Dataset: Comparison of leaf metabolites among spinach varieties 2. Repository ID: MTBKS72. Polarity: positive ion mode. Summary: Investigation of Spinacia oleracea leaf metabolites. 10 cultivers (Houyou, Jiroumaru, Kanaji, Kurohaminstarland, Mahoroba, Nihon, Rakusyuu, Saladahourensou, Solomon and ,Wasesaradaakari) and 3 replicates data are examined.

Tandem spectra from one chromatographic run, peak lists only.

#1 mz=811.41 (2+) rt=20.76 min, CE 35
666.14 9
680.28 37
680.93 7
722.79 7
723.44 7
727.99 4
736.93 100
737.91 5
788.52 20
793.93 5
802.07 5
1065.57 5
1066.60 6
1164.56 7
1165.56 14
1166.73 6
1222.56 6

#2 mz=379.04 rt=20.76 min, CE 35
309.98 29
311.01 100

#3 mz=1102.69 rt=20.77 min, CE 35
339.16 10
357.29 4
372.31 6
485.32 22
486.31 21
504.36 8
607.28 8
608.47 7
632.34 5
647.30 30
648.38 24
665.32 100
666.41 67
745.36 4
892.34 11
893.47 4
971.53 7
988.88 6
1043.77 14
1044.64 16
1083.58 15
1084.60 41

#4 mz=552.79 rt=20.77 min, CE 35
222.05 19
297.31 19
324.37 37
325.39 24
420.68 39
423.34 47
425.79 31
439.27 19
445.81 35
454.03 27
456.82 23
471.35 19
474.09 38
488.81 22
514.26 30
518.46 28
519.56 30
531.66 25
533.78 26
541.71 100
542.35 43
544.73 27

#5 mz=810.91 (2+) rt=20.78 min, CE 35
665.94 12
666.64 5
680.05 67
680.91 9
722.83 17
727.68 7
736.37 100
737.00 57
787.96 14
788.59 12
792.76 4
793.37 9
801.62 7
994.43 5
1065.52 13
1066.54 5
1164.56 24
1165.57 12
1221.57 11
1222.60 6

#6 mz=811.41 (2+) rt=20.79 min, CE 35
666.09 15
667.01 5
680.18 50
681.09 15
722.65 13
727.77 6
736.31 47
737.04 100
788.22 16
788.90 11
793.30 9
794.06 6
801.84 8
994.49 4
1065.52 5
1066.47 5
1164.56 15
1165.56 16
1166.60 5
1221.69 6
1222.64 6

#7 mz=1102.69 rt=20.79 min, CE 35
339.17 12
485.34 19
486.38 16
487.38 4
504.21 6
607.39 9
608.34 8
647.38 30
648.29 28
665.29 86
666.33 100
891.43 4
892.45 13
893.30 10
971.37 9
989.10 5
1043.96 12
1044.59 25
1073.98 4
1074.75 5
1083.98 10
1084.61 39

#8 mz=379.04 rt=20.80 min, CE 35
309.98 35
310.96 100

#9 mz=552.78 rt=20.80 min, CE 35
362.43 25
379.24 20
387.25 18
422.21 24
425.93 22
462.51 23
468.57 18
471.96 38
481.17 51
481.83 22
489.75 16
494.94 18
496.37 26
504.86 21
516.24 14
520.12 15
524.44 23
527.87 31
529.48 21
533.82 50
538.36 33
541.83 100

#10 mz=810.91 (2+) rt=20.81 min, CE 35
308.30 4
665.86 14
666.57 17
680.11 84
681.00 8
722.68 19
727.60 10
736.35 100
737.03 87
788.11 30
789.05 5
793.25 12
801.80 9
994.38 7
1065.55 14
1066.50 8
1164.56 31
1165.50 16
1221.54 13
1222.59 11

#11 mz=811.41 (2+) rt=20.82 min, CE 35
666.24 12
680.22 51
681.05 15
722.75 10
728.11 5
736.78 100
737.49 39
788.44 25
794.04 6
995.58 4
1065.48 4
1066.50 6
1164.53 11
1165.53 19
1166.53 5
1221.69 5
1222.62 8

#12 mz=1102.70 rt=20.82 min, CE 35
339.22 9
485.34 20
486.33 19
504.23 5
598.49 6
607.29 12
608.39 9
647.32 32
648.31 30
665.29 100
666.37 90
712.54 4
874.44 4
891.62 8
892.47 16
893.28 10
971.54 7
989.57 6
1043.40 10
1044.51 29
1083.75 20
1084.73 37

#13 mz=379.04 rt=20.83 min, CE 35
310.02 29
311.01 100

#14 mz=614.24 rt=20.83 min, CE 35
337.36 5
434.39 74
451.16 30
452.31 59
463.53 4
489.79 6
508.35 4
527.90 5
532.93 6
539.78 4
555.34 5
566.94 6
583.29 5
596.16 100
597.29 16
602.47 10
603.44 4

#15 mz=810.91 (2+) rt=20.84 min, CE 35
666.06 13
680.10 54
681.02 6
722.71 11
727.66 5
736.60 100
737.43 9
788.10 18
793.35 11
1065.42 8
1066.56 5
1164.56 20
1165.62 10
1221.58 9
1222.68 4

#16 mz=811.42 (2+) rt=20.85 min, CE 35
666.18 10
679.89 15
680.53 37
722.81 12
728.18 5
736.73 100
737.62 22
788.32 17
789.10 6
793.46 10
802.04 6
1065.53 5
1066.49 5
1164.54 10
1165.51 13
1166.55 4
1222.59 6

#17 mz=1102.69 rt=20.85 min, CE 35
339.05 11
485.33 19
486.28 21
487.44 4
504.43 6
607.23 10
608.39 9
647.26 28
648.35 21
665.27 100
666.31 85
834.42 4
892.43 9
893.40 6
970.54 5
971.53 5
989.68 5
1043.28 6
1044.50 22
1083.56 9
1084.57 35

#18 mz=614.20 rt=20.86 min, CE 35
399.36 49
400.22 14
401.37 14
415.33 19
427.41 11
434.36 91
450.24 20
451.23 66
452.26 63
456.41 13
483.93 20
532.62 12
539.19 25
542.39 17
548.18 24
559.37 13
567.03 12
580.17 16
595.25 15
596.29 100
596.98 22
601.40 16

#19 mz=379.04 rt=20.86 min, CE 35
310.09 33
311.06 100

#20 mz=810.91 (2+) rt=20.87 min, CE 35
308.30 5
439.20 4
626.35 4
666.09 28
671.43 4
680.10 94
681.01 11
722.67 24
736.29 96
737.00 100
787.95 23
788.61 18
793.55 19
801.59 9
994.47 5
1065.51 13
1066.52 6
1164.52 28
1165.59 21
1221.51 8
1222.56 6

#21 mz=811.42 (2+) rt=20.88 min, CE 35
666.19 15
679.84 18
680.51 45
722.78 14
728.10 6
736.71 100
737.51 34
788.28 20
789.01 6
793.33 7
794.10 10
801.79 6
1065.45 5
1066.56 7
1164.53 12
1165.54 14
1221.67 4
1222.64 7

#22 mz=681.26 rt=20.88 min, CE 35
354.97 19
412.33 15
456.52 15
495.13 13
514.73 15
519.25 28
524.00 16
534.80 10
592.86 12
596.16 19
600.83 27
610.35 9
617.08 11
621.62 16
622.94 21
624.16 27
625.12 18
658.98 54
663.45 25
664.89 18
666.85 100
667.73 35

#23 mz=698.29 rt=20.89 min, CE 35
325.15 15
342.78 45
450.10 7
492.33 12
500.07 4
501.11 42
501.71 6
518.78 100
541.42 5
550.36 16
565.47 7
575.39 4
623.83 18
680.17 14
681.36 11

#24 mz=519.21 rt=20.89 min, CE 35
233.24 4
251.13 16
307.22 6
325.24 38
343.29 100
344.25 17
349.21 4
355.28 4
367.26 7
421.07 6
447.09 6
483.29 4
501.23 32

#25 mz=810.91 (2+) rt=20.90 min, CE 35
308.21 6
666.10 23
679.85 43
680.59 45
722.60 30
728.05 6
736.33 100
737.02 97
788.07 30
788.93 4
793.25 14
794.04 8
801.65 6
994.55 9
1065.51 13
1066.55 5
1164.59 30
1165.60 20
1221.58 12
1222.57 7

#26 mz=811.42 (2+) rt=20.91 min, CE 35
666.16 10
680.17 54
681.00 17
722.81 16
723.59 4
728.09 11
736.75 100
737.52 40
788.24 25
789.04 8
793.37 11
794.22 6
1065.44 5
1066.59 7
1164.57 16
1165.62 17
1166.65 8
1221.54 5
1222.59 8

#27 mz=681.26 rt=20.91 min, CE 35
266.98 8
355.42 14
433.18 7
487.95 10
505.52 6
511.98 12
538.09 7
564.53 6
581.16 17
582.11 6
598.47 7
623.32 10
623.94 7
625.38 10
629.75 6
645.23 6
649.80 9
653.60 18
659.42 19
663.11 12
666.91 100
667.62 38

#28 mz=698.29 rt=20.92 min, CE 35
233.19 8
251.28 15
325.36 38
342.52 8
343.13 30
365.52 5
501.07 43
518.84 100
566.48 5
575.24 6
606.46 4
615.52 19
624.03 5
632.89 5
636.77 9
640.40 7
648.49 7
661.32 6
663.41 14
680.21 5
681.21 13

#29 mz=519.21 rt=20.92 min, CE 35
178.95 5
181.30 4
213.05 4
215.25 4
225.37 6
233.27 9
251.24 17
268.97 7
288.15 10
307.22 11
325.26 28
343.25 100
344.38 21
355.40 10
391.36 4
408.58 10
427.29 6
446.40 9
465.20 13
483.17 11
487.67 12
501.33 57

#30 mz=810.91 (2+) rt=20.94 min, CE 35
666.16 11
680.08 41
680.94 4
722.38 7
723.11 7
736.59 100
737.49 11
788.07 18
793.56 9
994.35 4
1065.55 7
1164.55 16
1165.56 9
1221.65 7

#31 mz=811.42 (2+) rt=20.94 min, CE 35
666.26 12
680.24 44
680.97 12
722.79 15
723.55 4
727.83 4
736.32 17
737.01 100
737.99 7
788.34 14
788.97 8
793.70 6
802.21 5
1065.44 4
1066.44 6
1164.56 8
1165.59 15
1166.50 5
1222.66 7

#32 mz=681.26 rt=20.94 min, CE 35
227.14 6
298.35 11
355.50 7
382.82 6
397.57 9
494.68 12
549.14 16
552.33 9
567.29 13
600.00 7
619.41 7
624.40 22
631.31 16
634.69 10
656.53 7
658.96 9
660.08 43
662.88 12
663.62 6
666.04 17
666.87 100
667.62 28

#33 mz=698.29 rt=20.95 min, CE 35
207.37 4
251.17 13
311.56 4
325.21 38
343.12 50
427.22 6
501.14 34
518.75 100
547.79 5
561.70 8
591.70 5
618.49 6
637.18 7
680.66 13
685.51 10

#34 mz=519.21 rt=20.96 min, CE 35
193.26 7
201.49 13
233.11 13
251.07 9
263.88 22
269.00 36
281.05 21
307.12 20
325.27 63
341.35 9
343.14 100
344.07 28
357.04 11
387.06 10
390.39 34
408.08 14
427.39 14
457.32 17
461.94 26
487.37 10
501.26 22
509.74 18

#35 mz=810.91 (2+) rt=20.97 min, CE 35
665.83 7
666.62 9
680.05 42
680.94 7
722.70 13
736.54 100
737.42 12
788.10 20
793.25 6
1065.44 7
1066.53 4
1164.48 14
1165.57 9
1221.66 6
1222.70 4

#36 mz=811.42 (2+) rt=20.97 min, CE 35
308.20 4
666.20 10
666.94 6
680.24 54
680.96 10
722.72 11
723.62 5
728.08 5
736.31 33
737.03 100
788.19 17
788.92 7
793.52 7
801.75 5
1065.43 5
1066.46 7
1164.64 12
1165.55 15
1221.53 4
1222.54 8

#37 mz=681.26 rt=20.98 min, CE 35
323.27 7
341.28 5
394.26 5
437.29 5
453.54 4
468.75 8
533.18 5
575.99 9
582.16 10
599.92 5
609.12 5
611.00 6
621.69 14
624.35 7
628.91 4
631.86 12
640.51 6
658.78 14
663.15 8
664.18 10
665.11 7
667.02 100

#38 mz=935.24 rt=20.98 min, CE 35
309.24 19
317.05 27
321.51 30
333.24 99
375.01 26
465.33 100
474.25 27
483.33 19
495.12 51
499.63 15
550.30 18
567.33 17
638.52 23
648.54 15
736.76 66
770.24 49
802.68 60
864.36 21
868.50 36
869.64 22
911.66 17
916.61 63

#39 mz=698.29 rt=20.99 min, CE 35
233.14 7
269.05 7
325.28 12
343.19 11
380.32 8
389.21 12
409.04 6
427.49 14
449.38 18
457.66 6
468.41 6
483.27 6
501.06 53
503.71 6
518.89 100
536.24 11
632.21 8
650.02 10
663.06 9
664.33 11
680.39 22
681.34 12

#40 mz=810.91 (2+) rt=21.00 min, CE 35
665.80 7
666.42 7
679.87 33
680.50 23
722.77 13
727.81 5
736.60 100
737.55 9
788.21 17
793.07 6
1065.51 9
1164.53 16
1165.56 9
1221.63 8

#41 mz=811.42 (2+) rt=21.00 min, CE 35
666.22 14
679.86 13
680.53 48
722.83 14
736.71 100
737.55 34
788.38 19
789.09 6
793.94 5
802.02 7
1065.50 5
1066.47 7
1164.59 10
1165.55 16
1166.62 6
1221.55 6
1222.61 6

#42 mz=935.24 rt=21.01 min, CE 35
318.14 44
333.07 94
411.45 23
433.37 25
495.07 64
571.07 36
579.49 34
603.17 43
656.65 38
659.41 23
687.06 29
702.52 27
717.08 31
718.12 27
736.08 100
772.26 49
773.52 38
802.42 22
804.55 36
830.01 35
881.96 23
911.62 23

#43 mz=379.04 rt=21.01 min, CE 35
309.98 30
310.98 100

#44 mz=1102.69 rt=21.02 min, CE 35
339.25 7
485.29 20
486.38 21
487.35 5
535.97 4
607.43 10
608.33 5
647.31 29
648.25 25
665.27 100
666.28 79
834.40 9
891.33 6
892.37 7
893.45 6
1043.49 12
1044.49 24
1083.82 16
1084.58 45

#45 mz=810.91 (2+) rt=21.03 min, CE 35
665.76 8
666.55 6
680.06 44
680.95 5
722.60 12
736.57 100
737.42 16
788.11 14
789.00 4
793.20 6
793.92 4
801.89 4
1065.45 5
1066.44 4
1164.47 15
1165.56 10
1221.53 6

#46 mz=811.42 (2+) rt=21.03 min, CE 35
665.78 5
666.39 8
679.87 18
680.48 43
722.91 15
728.11 7
736.28 42
737.02 100
737.89 6
788.43 26
793.34 7
794.11 6
801.90 9
1065.51 7
1066.49 8
1164.44 16
1165.50 18
1166.61 6
1221.54 6
1222.53 8

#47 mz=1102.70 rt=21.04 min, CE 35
339.22 8
391.34 5
485.28 17
486.39 20
487.43 5
504.34 5
598.29 4
607.29 10
608.32 9
633.46 5
647.36 25
648.26 23
665.32 91
666.38 100
746.24 6
892.32 10
893.40 11
989.56 4
1043.48 6
1044.46 20
1083.87 13
1084.62 43

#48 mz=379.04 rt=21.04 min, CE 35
310.14 38
311.04 100

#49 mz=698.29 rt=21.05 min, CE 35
325.46 43
342.94 24
383.19 19
387.22 15
414.55 20
417.10 22
448.53 14
465.98 28
500.92 46
518.25 19
518.91 100
536.19 28
551.26 18
568.62 24
601.08 17
609.24 18
645.13 15
653.48 13
663.48 13
668.40 21
680.37 47
681.44 23

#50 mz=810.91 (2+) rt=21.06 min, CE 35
308.25 5
666.09 18
680.12 71
681.03 8
722.68 23
728.00 8
736.37 100
737.02 82
788.15 22
793.25 13
794.02 5
801.91 7
994.41 5
1065.42 7
1066.45 7
1164.60 27
1165.68 14
1221.46 9
1222.66 6

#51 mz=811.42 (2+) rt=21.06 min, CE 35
308.17 5
666.18 13
680.20 51
681.05 15
722.79 13
727.85 5
736.76 100
737.37 28
738.01 6
788.34 23
789.00 5
793.22 6
794.09 7
801.76 5
995.47 5
1065.63 5
1066.50 6
1164.49 9
1165.49 14
1166.57 6
1221.54 5
1222.66 5

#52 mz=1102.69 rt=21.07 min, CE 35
339.16 7
485.30 17
486.33 17
487.30 5
504.22 6
607.33 10
608.37 4
647.39 31
648.43 17
665.28 100
666.35 55
745.37 4
891.40 8
892.46 12
970.54 6
971.47 9
989.38 5
1043.48 12
1044.53 18
1083.60 17
1084.65 35

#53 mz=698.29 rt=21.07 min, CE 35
269.18 14
325.06 13
327.04 7
342.89 34
380.41 10
395.46 8
397.17 20
501.50 24
518.71 100
524.40 9
536.33 24
549.45 8
557.31 12
601.88 8
608.33 10
624.11 39
644.73 17
646.24 13
649.02 11
662.30 11
680.03 25
681.07 40

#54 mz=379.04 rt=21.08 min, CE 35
309.96 30
310.98 100

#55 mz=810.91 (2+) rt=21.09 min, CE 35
666.11 14
679.84 32
680.54 21
722.53 14
736.56 100
737.41 12
788.12 22
793.20 11
801.77 4
994.29 4
1065.49 6
1164.51 19
1165.54 10
1221.51 9

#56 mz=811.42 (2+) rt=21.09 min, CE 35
666.21 11
666.94 5
680.24 45
681.01 14
722.50 6
723.20 11
727.90 4
736.75 100
737.65 25
788.29 17
789.09 4
793.30 7
794.21 6
802.15 4
1065.59 5
1066.58 9
1164.46 10
1165.61 18
1166.59 4
1221.99 6
1222.69 5

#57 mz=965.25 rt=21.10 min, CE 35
290.08 13
300.14 14
330.37 23
333.15 23
339.09 72
345.23 30
375.28 60
465.16 100
494.98 14
628.89 14
643.59 16
649.26 8
673.51 19
719.36 10
729.79 11
770.50 13
772.12 41
835.74 10
887.53 12
919.97 18
942.78 32
946.70 21

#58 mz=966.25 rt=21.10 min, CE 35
322.12 31
339.51 79
375.23 53
464.95 54
466.17 70
473.38 30
486.62 24
524.99 31
559.44 24
627.00 60
729.51 47
742.50 32
756.60 28
762.37 28
766.75 85
800.53 79
804.26 83
889.67 54
891.54 32
897.72 57
905.25 88
948.00 100

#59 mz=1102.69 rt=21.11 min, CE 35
339.30 9
391.25 5
485.34 22
486.34 23
487.33 10
536.42 5
599.45 5
607.33 8
608.31 13
647.31 25
648.24 29
665.27 100
666.34 96
874.52 5
892.35 14
893.45 11
970.58 5
971.53 7
1043.37 11
1044.43 28
1083.65 14
1084.67 47

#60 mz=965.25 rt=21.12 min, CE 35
297.02 8
318.22 9
331.66 19
333.11 54
338.94 44
345.12 31
375.10 100
465.11 87
495.12 10
537.12 13
627.32 12
639.24 11
652.36 10
781.69 13
799.21 8
802.10 10
812.07 6
822.29 8
862.50 11
887.43 9
896.93 20
906.70 14
